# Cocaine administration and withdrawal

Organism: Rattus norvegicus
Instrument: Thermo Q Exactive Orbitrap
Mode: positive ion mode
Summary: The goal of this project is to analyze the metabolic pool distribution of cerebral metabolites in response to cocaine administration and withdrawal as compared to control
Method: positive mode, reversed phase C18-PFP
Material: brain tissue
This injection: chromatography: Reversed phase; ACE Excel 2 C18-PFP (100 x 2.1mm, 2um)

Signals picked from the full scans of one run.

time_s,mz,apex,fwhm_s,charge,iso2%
335,282.7,5.3e4,5,-,-
335,427.4,3.8e4,4,-,-
335,271.3,3.2e4,4,-,-
335,364.2,3.0e4,3,-,-
335,698.3,2.8e4,7,-,-
335,589.4,2.6e4,4,-,-
335,346.2,5.4e4,5,-,-
336,192.3,3.1e4,4,-,-
336,461.4,2.8e4,6,-,-
336,186.2,1.2e5,23,-,-
336,398.2,3.2e4,4,-,-
336,456.4,3.2e4,3,-,-
336,403.4,3.0e4,2,-,-
336,256.6,6.3e4,3,-,-
336,906.8,2.9e4,4,-,-
337,351.3,3.1e4,9,-,-
337,343.0,9.1e4,3,-,-
337,341.1,4.5e4,3,-,-
338,344.3,8.1e4,3,-,-
338,565.3,4.7e4,2,1,-
338,325.2,4.4e4,2,-,-
338,563.4,4.2e4,3,-,-
338,342.2,3.9e4,4,-,-
338,567.3,3.1e4,3,1,-
338,538.3,3.1e4,7,-,-
338,333.9,3.0e4,2,-,-
338,336.3,3.0e4,3,-,-
338,547.4,3.0e4,4,-,-
338,614.6,2.6e4,7,1,-
338,648.6,1.0e5,3,-,-
338,345.0,9.4e4,3,-,-
338,707.9,6.8e4,5,-,-
338,354.4,5.2e4,3,-,-
338,336.5,3.8e4,3,-,-
338,471.5,3.7e4,8,-,-
338,879.8,3.4e4,9,-,-
338,744.4,3.1e4,3,1,-
338,356.2,2.8e4,5,-,-
338,363.3,2.7e4,4,-,-
339,708.4,5.3e4,4,-,-
